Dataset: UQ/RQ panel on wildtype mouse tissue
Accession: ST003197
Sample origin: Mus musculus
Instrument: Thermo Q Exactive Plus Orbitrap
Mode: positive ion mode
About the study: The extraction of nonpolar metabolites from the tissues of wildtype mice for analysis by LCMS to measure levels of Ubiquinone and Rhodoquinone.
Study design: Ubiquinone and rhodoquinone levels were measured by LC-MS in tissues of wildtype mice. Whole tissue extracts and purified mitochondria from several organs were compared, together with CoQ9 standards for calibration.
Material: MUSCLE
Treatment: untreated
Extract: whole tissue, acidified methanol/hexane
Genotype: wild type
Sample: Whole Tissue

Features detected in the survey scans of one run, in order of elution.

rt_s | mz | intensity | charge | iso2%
130 | 789.637 | 1.5e4 | - | -
131 | 813.541 | 1.8e4 | - | -
133 | 813.544 | 1.7e4 | - | -
140 | 686.398 | 1.8e4 | 1 | -
140 | 813.538 | 1.5e4 | - | -
141 | 680.482 | 3.1e4 | - | -
141 | 708.504 | 3.1e4 | 1 | -
141 | 729.419 | 3.0e4 | 1 | -
141 | 773.441 | 1.7e4 | - | -
141 | 642.371 | 1.7e4 | - | -
141 | 669.420 | 1.9e4 | - | -
143 | 604.537 | 1.9e4 | - | -
143 | 625.394 | 2.5e4 | - | -
143 | 601.524 | 2.3e4 | 1 | -
144 | 813.683 | 1.7e4 | - | -
144 | 813.554 | 1.6e4 | - | -
144 | 701.407 | 1.7e4 | - | -
144 | 837.542 | 1.8e4 | - | -
144 | 810.600 | 1.6e4 | - | -
144 | 816.715 | 2.2e4 | - | -
151 | 817.466 | 4.2e4 | 1 | -
151 | 669.420 | 4.2e4 | - | -
151 | 713.445 | 3.2e4 | 1 | -
151 | 861.502 | 2.7e4 | - | -
151 | 757.472 | 2.5e4 | - | -
151 | 665.463 | 2.4e4 | - | -
154 | 680.483 | 1.9e4 | 1 | -
154 | 813.553 | 1.6e4 | - | -
159 | 813.684 | 1.6e4 | - | -
161 | 801.496 | 4.0e4 | - | -
161 | 611.357 | 3.8e4 | - | -
161 | 655.384 | 3.4e4 | - | -
161 | 752.518 | 3.3e4 | 1 | -
161 | 605.412 | 2.2e4 | - | -
161 | 796.550 | 1.7e4 | - | -
161 | 889.565 | 1.7e4 | - | -
161 | 787.467 | 1.7e4 | - | -
161 | 619.431 | 1.7e4 | - | -
163 | 816.687 | 1.8e4 | - | -
163 | 816.714 | 2.1e4 | - | -
163 | 813.672 | 1.7e4 | - | -
163 | 813.534 | 1.6e4 | - | -
164 | 813.547 | 1.7e4 | - | -
165 | 816.716 | 2.1e4 | - | -
165 | 680.482 | 3.0e4 | 1 | -
165 | 816.689 | 1.9e4 | - | -
166 | 601.524 | 3.6e4 | 1 | -
166 | 757.468 | 3.4e4 | - | -
166 | 801.499 | 2.5e4 | - | -
166 | 655.383 | 2.3e4 | - | -
166 | 611.357 | 2.2e4 | - | -
166 | 857.758 | 2.2e4 | 1 | -
166 | 855.741 | 2.0e4 | - | -
166 | 709.494 | 1.9e4 | - | -
166 | 605.408 | 1.7e4 | - | -
167 | 767.563 | 1.6e4 | - | -
167 | 730.570 | 1.6e4 | - | -
167 | 813.554 | 1.7e4 | - | -
168 | 816.714 | 2.2e4 | - | -
172 | 788.612 | 2.4e4 | - | -
175 | 816.687 | 1.6e4 | - | -
176 | 816.716 | 1.9e4 | - | -
177 | 669.421 | 3.9e4 | 1 | -
177 | 817.467 | 3.8e4 | - | -
177 | 713.447 | 2.9e4 | 1 | -
177 | 701.409 | 2.9e4 | 1 | -
178 | 816.687 | 1.7e4 | - | -
180 | 708.503 | 2.8e4 | - | -
180 | 680.483 | 3.3e4 | 1 | -
180 | 601.525 | 2.2e4 | - | -
190 | 816.687 | 1.8e4 | - | -
192 | 680.482 | 2.3e4 | 1 | -
192 | 604.536 | 1.6e4 | - | -
192 | 810.602 | 1.7e4 | - | -
193 | 601.523 | 2.4e4 | 1 | -
195 | 816.715 | 1.9e4 | - | -
197 | 731.595 | 1.6e4 | - | -
198 | 729.419 | 3.6e4 | 1 | 19
198 | 625.394 | 2.9e4 | - | -
198 | 773.442 | 2.4e4 | - | -
198 | 669.420 | 2.4e4 | 1 | -
198 | 701.409 | 2.1e4 | 1 | -
198 | 713.444 | 1.9e4 | 1 | -
199 | 788.637 | 2.7e4 | 1 | -
205 | 788.611 | 2.5e4 | - | -
217 | 788.636 | 2.8e4 | 1 | -
217 | 680.483 | 1.9e4 | 1 | -
218 | 601.525 | 2.4e4 | 1 | -
218 | 604.536 | 1.9e4 | - | -
218 | 642.370 | 1.9e4 | - | -
218 | 816.716 | 1.8e4 | - | -
219 | 813.535 | 1.6e4 | - | -
229 | 680.481 | 2.0e4 | 1 | -
230 | 813.682 | 1.7e4 | - | -
232 | 629.554 | 1.6e4 | - | -
236 | 813.667 | 2.3e4 | - | -
237 | 762.610 | 4.0e4 | - | -
237 | 651.534 | 1.6e4 | - | -
237 | 774.443 | 1.8e4 | - | -
239 | 838.548 | 3.5e4 | - | -
239 | 813.680 | 2.3e4 | - | -
239 | 804.564 | 2.0e4 | 1 | -
239 | 830.553 | 2.4e4 | - | -
239 | 844.601 | 1.7e4 | - | -
240 | 841.563 | 3.2e4 | 1 | -
240 | 750.529 | 2.8e4 | - | -
240 | 763.490 | 2.7e4 | - | -
240 | 816.684 | 3.6e4 | 1 | -
240 | 814.538 | 3.5e4 | - | -
240 | 778.573 | 2.0e4 | - | -
240 | 815.554 | 1.8e4 | - | -
241 | 764.530 | 2.6e4 | - | -
241 | 832.595 | 2.2e4 | - | -
242 | 783.576 | 3.9e4 | - | -
242 | 873.729 | 3.2e4 | - | -
242 | 736.585 | 2.1e4 | - | -
242 | 874.764 | 1.8e4 | - | -
242 | 740.544 | 2.4e4 | - | -
242 | 804.574 | 2.0e4 | - | -
242 | 839.533 | 1.8e4 | - | -
243 | 736.570 | 2.0e4 | - | -
243 | 769.566 | 2.3e4 | - | -
244 | 650.446 | 1.6e4 | - | -
244 | 765.527 | 1.6e4 | - | -
245 | 700.544 | 3.2e4 | - | -
245 | 784.590 | 4.1e4 | - | -
245 | 789.491 | 3.4e4 | - | -
245 | 689.523 | 3.1e4 | - | -
245 | 661.462 | 2.3e4 | - | -
245 | 703.540 | 2.2e4 | - | -
246 | 809.589 | 4.2e4 | - | -
246 | 701.408 | 3.6e4 | - | -
246 | 833.440 | 3.2e4 | - | -
246 | 704.528 | 2.7e4 | - | -
246 | 756.557 | 2.2e4 | - | -
246 | 684.552 | 2.2e4 | - | -
246 | 701.528 | 2.1e4 | - | -
246 | 799.638 | 2.0e4 | - | -
246 | 718.549 | 1.8e4 | - | -
246 | 824.659 | 1.8e4 | - | -
246 | 721.298 | 1.7e4 | - | -
246 | 820.484 | 1.6e4 | - | -
246 | 735.310 | 1.6e4 | - | -
247 | 619.531 | 4.3e4 | 1 | -
247 | 874.785 | 4.3e4 | - | -
247 | 866.693 | 3.9e4 | - | -
247 | 723.511 | 3.7e4 | - | -
247 | 616.625 | 3.1e4 | - | -
247 | 829.745 | 3.0e4 | - | -
247 | 858.757 | 2.9e4 | 1 | -
247 | 616.474 | 2.8e4 | - | -
247 | 645.377 | 2.8e4 | 1 | -
247 | 694.459 | 2.1e4 | - | -
247 | 813.645 | 1.9e4 | - | -
247 | 606.967 | 1.8e4 | - | -
247 | 609.507 | 1.7e4 | - | -
247 | 847.745 | 1.6e4 | - | -
247 | 854.580 | 1.5e4 | - | -
247 | 906.522 | 4.1e4 | 1 | -
247 | 780.561 | 3.5e4 | - | -
247 | 862.483 | 3.2e4 | - | -
247 | 618.514 | 2.9e4 | - | -
247 | 643.537 | 2.7e4 | - | -
247 | 666.440 | 2.6e4 | - | -
247 | 845.722 | 2.4e4 | 1 | -
247 | 877.746 | 2.1e4 | - | -
247 | 827.700 | 2.1e4 | 1 | -
247 | 698.516 | 1.9e4 | - | -
247 | 651.536 | 1.7e4 | - | -
248 | 843.723 | 4.0e4 | - | -
248 | 746.582 | 3.6e4 | - | -
248 | 882.749 | 3.5e4 | - | -
248 | 914.785 | 3.3e4 | - | -
248 | 611.609 | 3.2e4 | - | -
248 | 819.474 | 2.7e4 | - | -
248 | 607.494 | 2.6e4 | - | -
248 | 836.591 | 2.5e4 | - | -
248 | 863.635 | 2.3e4 | - | -
248 | 878.488 | 1.9e4 | - | -
248 | 629.477 | 4.3e4 | - | -
248 | 880.742 | 2.8e4 | - | -
248 | 875.794 | 2.5e4 | 1 | -
248 | 627.397 | 2.4e4 | - | -
248 | 854.724 | 2.2e4 | - | -
248 | 823.656 | 2.1e4 | - | -
248 | 662.434 | 2.0e4 | - | -
248 | 646.627 | 2.0e4 | - | -
248 | 654.551 | 1.9e4 | - | -
248 | 853.584 | 1.8e4 | - | -
248 | 798.541 | 1.8e4 | - | -
249 | 745.587 | 2.4e4 | - | -
250 | 665.003 | 2.6e4 | - | -
250 | 756.567 | 2.3e4 | - | -
250 | 626.500 | 2.3e4 | - | -
250 | 606.420 | 2.2e4 | - | -
250 | 889.546 | 1.9e4 | - | -
250 | 924.796 | 4.3e4 | - | -
250 | 967.674 | 4.0e4 | - | -
250 | 637.389 | 3.9e4 | - | -
250 | 802.499 | 3.9e4 | - | -
